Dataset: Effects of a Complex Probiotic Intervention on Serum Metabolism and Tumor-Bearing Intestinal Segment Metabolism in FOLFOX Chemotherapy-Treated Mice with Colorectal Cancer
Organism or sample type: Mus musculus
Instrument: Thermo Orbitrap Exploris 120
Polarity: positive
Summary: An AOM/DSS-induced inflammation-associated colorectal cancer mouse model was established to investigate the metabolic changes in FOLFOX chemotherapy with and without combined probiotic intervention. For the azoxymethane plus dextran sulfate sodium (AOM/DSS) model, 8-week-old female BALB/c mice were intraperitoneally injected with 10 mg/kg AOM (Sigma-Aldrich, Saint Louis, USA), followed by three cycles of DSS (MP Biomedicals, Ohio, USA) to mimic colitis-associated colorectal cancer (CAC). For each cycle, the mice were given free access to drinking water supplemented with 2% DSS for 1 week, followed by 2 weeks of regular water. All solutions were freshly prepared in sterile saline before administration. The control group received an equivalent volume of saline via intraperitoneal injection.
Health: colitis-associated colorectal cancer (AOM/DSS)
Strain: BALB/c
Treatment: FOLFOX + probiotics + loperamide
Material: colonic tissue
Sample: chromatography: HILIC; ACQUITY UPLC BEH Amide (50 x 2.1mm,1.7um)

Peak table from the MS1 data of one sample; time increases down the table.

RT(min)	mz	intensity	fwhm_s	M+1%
0.86	299.089	4.0e5	20	-
0.86	118.086	3.9e5	21	-
0.86	191.081	3.8e5	20	-
0.86	171.055	2.7e5	25	-
0.86	167.048	2.7e5	23	-
0.86	493.292	2.6e5	11	-
0.86	622.443	2.3e5	10	-
0.86	171.091	2.3e5	25	-
0.86	148.039	2.0e5	25	-
0.86	158.012	1.8e5	26	-
0.86	825.558	1.8e5	14	-
0.86	215.054	1.8e5	5	-
0.86	73.040	1.7e5	5	-
0.86	116.045	1.6e5	3	-
0.86	460.269	1.6e5	10	-
0.86	333.069	1.6e5	12	-
0.87	175.082	1.9e6	4	-
0.87	146.060	4.6e5	24	-
0.87	394.277	2.0e5	11	-
0.87	115.050	1.8e5	6	-
0.87	533.285	1.8e5	8	-
0.87	388.269	1.7e5	17	-
0.87	842.626	1.7e5	10	-
0.88	197.064	8.2e5	5	-
0.88	149.071	5.0e5	23	-
0.88	103.050	3.9e5	5	-
0.88	216.072	3.1e5	5	-
0.88	128.082	2.6e5	19	-
0.88	213.038	2.5e5	4	-
0.88	180.087	1.7e5	5	-
0.89	181.028	1.1e6	21	-
0.89	235.119	7.1e5	6	-
0.89	449.266	6.8e5	11	25
0.89	313.273	6.0e5	12	-
0.89	110.071	5.1e5	26	-
0.89	90.055	4.5e5	30	-
0.89	260.160	4.0e5	3	-
0.89	97.039	2.2e5	29	-
0.89	214.253	2.1e5	8	-
0.89	242.113	1.9e5	5	-
0.89	104.070	1.9e5	22	-
0.90	467.276	2.4e6	11	24
0.90	507.269	1.4e6	10	26
0.90	177.066	1.1e6	22	-
0.90	326.088	9.6e5	10	16
0.90	776.582	7.1e5	11	-
0.90	169.060	6.6e5	6	-
0.90	530.345	6.4e5	11	28
0.90	175.050	5.3e5	23	-
0.90	774.561	4.5e5	15	-
0.90	340.107	2.8e5	19	-
0.90	300.289	2.6e5	4	-
0.90	371.229	2.4e5	17	-
0.90	355.246	2.3e5	4	-
0.90	100.076	2.2e5	26	-
0.90	333.263	2.1e5	8	-
0.90	147.055	2.0e5	21	-
0.90	279.232	2.0e5	5	-
0.90	282.279	1.8e5	5	-
0.90	297.243	1.7e5	9	-
0.91	125.038	1.3e6	3	-
0.91	154.097	9.9e5	5	-
0.91	262.139	7.4e5	5	-
0.91	140.118	5.6e5	26	-
0.91	87.055	4.9e5	26	-
0.91	273.090	4.6e5	4	30
0.91	199.001	4.4e5	41	-
0.91	313.154	3.8e5	11	-
0.91	183.061	3.8e5	21	-
0.91	620.428	3.6e5	11	35
0.91	256.069	3.6e5	4	-
0.91	175.086	2.6e5	24	-
0.91	356.104	2.1e5	5	-
0.91	290.134	2.0e5	5	-
0.91	252.109	1.8e5	4	-
0.91	253.093	1.7e5	5	-
0.91	325.103	1.6e5	5	-
0.92	201.087	2.1e6	4	9
0.92	316.284	4.8e5	5	-
0.92	240.095	4.2e5	5	-
0.92	463.281	2.8e5	19	-
0.92	86.096	2.5e5	27	-
0.92	502.314	2.2e5	10	-
0.92	258.279	2.1e5	4	-
0.92	465.261	1.9e5	11	-
0.93	70.029	1.2e6	25	-
0.93	523.243	1.1e6	10	25
0.93	288.155	6.2e5	7	-
0.93	483.272	3.6e5	11	-
0.93	777.586	3.1e5	12	-
0.93	299.135	1.9e5	5	-
0.93	384.195	1.8e5	9	-
0.93	648.338	1.6e5	5	-
0.93	545.225	1.6e5	8	-
0.94	170.092	1.0e6	11	-
0.94	137.046	7.8e5	8	-
0.94	120.055	7.0e5	17	-
0.94	72.081	2.6e5	25	-
0.94	341.073	2.3e5	4	-
0.94	339.137	1.9e5	9	-
0.94	271.140	1.8e5	6	-
0.94	190.107	1.7e5	5	-
0.94	190.069	1.6e5	23	-
0.96	122.081	5.4e5	22	-
0.96	173.107	1.9e5	4	-
0.97	186.221	1.7e6	10	-
0.98	283.103	4.5e5	7	-
0.98	199.999	3.2e5	20	-
0.98	317.211	3.0e5	13	-
0.98	439.143	2.2e5	8	-
0.98	618.413	2.1e5	14	-
0.99	244.129	1.3e6	4	10
0.99	321.059	2.9e5	7	-
0.99	104.992	2.6e5	19	-
0.99	119.081	2.1e5	5	-
0.99	305.085	1.6e5	7	-
1.00	151.061	7.6e5	6	-
1.00	188.201	7.2e5	5	12
1.00	272.160	6.3e5	9	15
1.00	335.221	4.3e5	14	24
1.00	126.102	3.0e5	23	-
1.00	184.003	2.9e5	12	-
1.00	138.055	2.9e5	5	-
1.00	334.155	2.9e5	4	-
1.00	187.225	2.2e5	11	-
1.00	595.416	2.2e5	13	-
1.00	393.225	1.8e5	15	-
1.00	176.074	1.8e5	7	-
1.01	158.165	1.0e6	15	9
1.01	140.002	1.0e6	21	-
1.01	407.240	8.1e5	7	25
1.01	150.112	5.9e5	5	-
1.01	423.214	5.0e5	8	23
1.01	113.046	2.8e5	21	-
1.01	142.035	2.6e5	20	-
1.01	107.967	2.3e5	13	-
1.02	614.382	3.0e5	11	37
1.02	123.941	2.3e5	12	-
1.02	168.025	2.0e5	13	-
1.02	184.928	1.7e5	15	-
1.03	232.129	1.8e6	4	9
1.03	594.413	6.3e5	13	-
1.03	270.085	5.1e5	4	-
1.03	254.111	5.0e5	4	-
1.03	124.024	3.2e5	18	-
1.03	88.050	3.1e5	21	-
1.03	453.344	2.3e5	9	-
1.03	139.915	1.8e5	11	-
1.03	409.199	1.6e5	14	-
1.04	222.019	3.0e5	4	-
1.04	206.046	2.4e5	4	-
1.06	184.064	1.7e6	5	-
1.06	262.140	5.7e5	5	-
1.06	375.130	3.3e5	6	-
1.07	174.066	4.6e5	21	-
1.07	139.050	3.7e5	5	-
1.07	305.153	3.3e5	7	-
1.07	350.211	3.2e5	5	37
1.07	114.091	1.8e5	28	-
1.08	130.159	1.0e6	8	9
1.08	162.066	6.2e5	15	-
1.08	307.074	5.6e5	5	14
1.08	592.397	4.1e5	11	35
1.08	96.922	3.2e5	5	-
1.08	398.290	2.5e5	3	-
1.08	346.018	2.3e5	5	-
1.08	80.948	2.1e5	5	-
1.08	112.896	2.1e5	6	-
1.08	378.321	1.6e5	3	-
1.09	244.079	8.9e5	5	-
1.09	260.053	7.0e5	5	-
1.09	204.097	4.0e5	3	-
1.09	361.992	3.6e5	5	-
1.09	137.059	2.9e5	5	-
1.09	156.984	2.5e5	6	-
1.09	377.966	2.0e5	5	-
1.09	369.093	1.9e5	4	-
1.09	226.079	1.9e5	3	-
1.09	242.054	1.9e5	3	-
1.10	222.097	1.2e6	7	9
1.10	79.230	3.5e5	2	-
1.10	79.008	3.0e5	2	-
1.10	590.381	2.8e5	15	-
1.10	267.155	2.1e5	5	-
1.10	740.085	1.8e5	9	-
1.10	468.406	1.7e5	9	-
1.10	738.087	1.6e5	7	-
1.11	83.060	2.1e6	31	-
1.11	204.086	1.9e6	7	9
1.11	733.996	7.4e5	9	-
1.11	186.076	6.9e5	7	-
1.11	741.098	6.6e5	9	-
1.11	731.999	6.6e5	9	-
1.11	735.993	5.7e5	10	-
1.11	739.101	5.7e5	9	-
1.11	743.095	5.4e5	11	-
1.11	79.452	4.3e5	3	-
1.11	737.990	3.5e5	9	-
1.11	730.002	3.3e5	9	-
1.11	737.104	3.3e5	7	-
1.11	720.018	3.0e5	9	-
1.11	722.016	2.4e5	13	-
1.11	267.058	1.9e5	3	-
1.11	326.215	1.9e5	8	-
1.11	714.027	1.9e5	13	-
1.11	306.118	1.8e5	9	-
1.12	236.113	1.3e6	5	10
1.12	718.021	3.6e5	10	-
1.12	716.024	3.3e5	9	-
1.12	745.092	3.3e5	9	-
1.13	245.076	8.9e5	5	11
1.13	262.103	2.1e5	5	-
1.13	234.108	1.8e5	4	-
1.14	707.075	2.3e6	8	6
1.14	446.053	1.0e6	9	16
1.14	113.034	1.0e6	5	-
1.14	444.056	8.9e5	8	22
1.14	553.058	7.9e5	7	-
1.14	497.059	6.9e5	7	-
1.14	551.061	6.4e5	6	-
1.14	84.081	4.5e5	10	-
1.14	442.059	2.9e5	9	34
1.14	339.047	2.5e5	8	-
1.14	232.044	2.4e5	11	-
1.14	495.063	2.4e5	7	-
1.14	418.553	2.2e5	5	-
1.14	1193.089	2.0e5	10	-
1.14	286.103	1.9e5	5	-
1.16	285.047	2.7e6	7	-
1.16	336.053	2.2e6	12	-
1.16	283.050	1.6e6	7	-
1.16	342.044	1.6e6	12	-
1.16	287.044	1.6e6	7	-
1.16	721.054	1.2e6	9	-
1.16	79.230	1.0e6	7	-
1.16	552.059	9.8e5	6	-
1.16	499.056	9.1e5	7	-
1.16	79.008	8.5e5	7	-
1.16	554.056	8.2e5	5	52
1.16	79.452	7.8e5	7	-
1.16	660.063	7.5e5	7	-
1.16	658.066	7.4e5	6	-
1.16	874.073	7.1e5	7	88
1.16	873.074	6.9e5	6	-
1.16	391.053	6.7e5	6	-
1.16	872.076	6.3e5	7	-
1.16	607.059	6.2e5	5	29
1.16	393.050	6.2e5	7	-
1.16	501.054	6.2e5	7	-
1.16	605.063	5.5e5	7	-
1.16	662.060	5.2e5	7	-
1.16	289.041	5.1e5	7	-
1.16	871.077	4.4e5	7	-
1.16	78.786	4.3e5	8	-
1.16	79.674	4.3e5	8	-
1.16	656.069	4.2e5	5	-
1.16	550.062	3.8e5	6	-
1.16	606.061	3.6e5	5	-
1.16	395.047	3.2e5	7	-
1.16	503.050	3.2e5	7	-
1.16	603.066	3.1e5	6	-
1.16	389.056	3.0e5	6	-
1.16	870.078	2.8e5	9	-
1.16	664.057	2.5e5	9	-
1.16	1113.586	2.2e5	5	94
1.16	604.064	2.1e5	5	-
1.16	1112.587	1.8e5	5	-
1.17	419.552	1.9e5	9	-
1.17	230.046	1.7e5	7	-
1.23	529.338	4.5e5	5	30
1.23	567.384	3.6e5	11	-
1.23	168.051	2.8e5	5	-
1.23	409.123	2.5e5	3	-
1.24	311.040	1.0e6	9	10
1.24	154.072	5.5e5	7	-
1.24	115.063	5.5e5	6	-
1.24	200.078	4.0e5	3	-
1.24	160.061	3.6e5	5	-
1.24	496.420	2.6e5	54	-
1.24	567.142	2.6e5	3	-
1.24	136.038	2.1e5	7	-
1.24	452.394	2.0e5	47	-
1.25	119.035	1.6e6	7	8
1.25	110.035	4.9e5	7	-
1.25	251.101	2.8e5	5	-
1.25	272.100	1.9e5	13	-
1.27	227.970	7.2e5	5	-
1.27	243.944	3.8e5	5	-
1.27	211.996	3.4e5	5	-
1.27	348.035	2.5e5	4	-
1.28	180.032	1.1e6	3	-
1.29	181.037	1.1e6	12	-
1.29	735.992	7.2e5	3	-
1.29	79.452	7.0e5	3	-
1.29	129.066	3.4e5	40	-
1.29	183.100	2.6e5	15	-
1.29	294.100	2.5e5	3	-
1.30	375.144	1.1e6	3	-
1.30	210.134	1.0e6	9	-
1.30	277.061	7.4e5	3	-
1.30	257.062	5.9e5	3	-
1.30	299.043	3.9e5	2	-
1.30	251.995	2.5e5	9	-
1.30	173.085	2.4e5	23	-
1.30	193.144	1.9e5	38	-
1.31	331.205	1.7e6	5	17
1.31	248.124	1.5e6	5	12
1.31	566.381	1.2e6	11	-
1.31	724.527	7.8e5	17	42
1.31	258.108	7.6e5	6	-
1.31	218.113	7.0e5	6	-
1.31	231.058	6.5e5	42	-
1.31	227.125	6.3e5	3	-
1.31	286.079	4.9e5	5	-
1.31	798.540	4.5e5	17	47
1.31	510.451	4.5e5	7	31
1.31	748.526	4.3e5	16	61
1.31	505.037	4.3e5	4	-
1.31	804.551	4.0e5	15	-
1.31	331.030	3.9e5	7	-
1.31	752.557	3.9e5	15	53
1.31	768.590	3.7e5	19	33
1.31	137.062	3.6e5	3	-
1.31	394.147	3.4e5	5	-
1.31	747.608	3.3e5	16	-
1.31	160.024	3.1e5	12	-
1.31	467.068	3.0e5	5	40
1.31	483.046	2.9e5	6	-
1.31	175.999	2.8e5	14	-
1.31	201.087	2.8e5	5	-
1.31	317.048	2.4e5	10	-
1.31	184.060	2.3e5	4	-
1.31	702.542	2.1e5	17	-
1.31	578.381	2.0e5	9	-
1.31	195.099	1.8e5	17	-
1.31	790.536	1.8e5	18	-
1.31	830.566	1.8e5	17	-
1.31	137.107	1.7e5	6	-
1.31	235.107	1.6e5	18	-
1.32	279.170	2.5e6	5	15
1.32	196.983	1.3e6	7	-
1.32	181.009	1.1e6	9	-
1.32	240.095	7.2e5	6	-
1.32	809.587	7.0e5	20	-
1.32	256.069	6.1e5	7	-
1.32	212.957	5.9e5	5	-
1.32	371.167	4.3e5	4	-
1.32	564.365	4.0e5	12	-
1.32	796.524	3.8e5	19	54
1.32	757.556	3.3e5	17	-
1.32	333.022	2.8e5	5	-
1.32	731.541	2.6e5	17	-
1.32	223.094	2.5e5	11	-
1.32	764.522	2.3e5	17	-
1.32	718.537	2.2e5	19	-
1.32	824.556	2.1e5	19	-
1.32	822.539	2.0e5	18	-
1.32	763.595	1.9e5	15	-
1.32	200.054	1.9e5	9	-
1.32	296.063	1.9e5	5	-
1.32	198.981	1.6e5	3	-
1.32	821.527	1.6e5	9	-
1.33	482.421	2.7e6	9	32
1.33	780.551	6.9e5	16	-
1.33	750.542	5.1e5	17	54
1.33	508.435	4.2e5	7	31
1.33	766.536	3.1e5	19	-
1.33	506.420	3.0e5	8	42
1.33	484.435	2.6e5	9	44
1.33	848.555	2.5e5	13	-
1.33	156.984	2.5e5	23	-
1.33	746.567	2.5e5	20	-
1.33	415.208	2.4e5	5	-
1.33	553.369	1.6e5	9	-
1.34	504.404	9.8e5	8	42
1.34	466.389	5.6e5	8	30
1.34	768.552	5.3e5	17	-
1.34	832.583	4.1e5	13	64
1.34	241.129	3.9e5	7	-
1.34	554.287	3.4e5	9	-
1.34	805.554	2.0e5	17	-
1.34	772.524	1.9e5	15	-
1.35	143.082	2.8e5	7	-
1.35	774.541	2.7e5	13	42
1.37	533.325	2.0e6	5	29
1.37	652.337	1.4e6	5	40
1.37	137.039	1.4e6	7	-
1.37	302.088	8.2e5	24	-
1.37	530.287	7.1e5	9	24
1.37	552.365	5.3e5	9	-
1.37	674.319	4.4e5	5	36
1.37	480.277	3.2e5	5	-
1.37	516.298	3.1e5	5	-
1.37	561.356	3.0e5	4	-
1.37	170.092	2.7e5	15	-
1.37	770.509	2.5e5	19	-
1.37	510.355	2.3e5	8	-
1.37	508.339	2.2e5	7	-
1.37	690.292	2.1e5	3	-
1.37	498.288	1.9e5	4	-
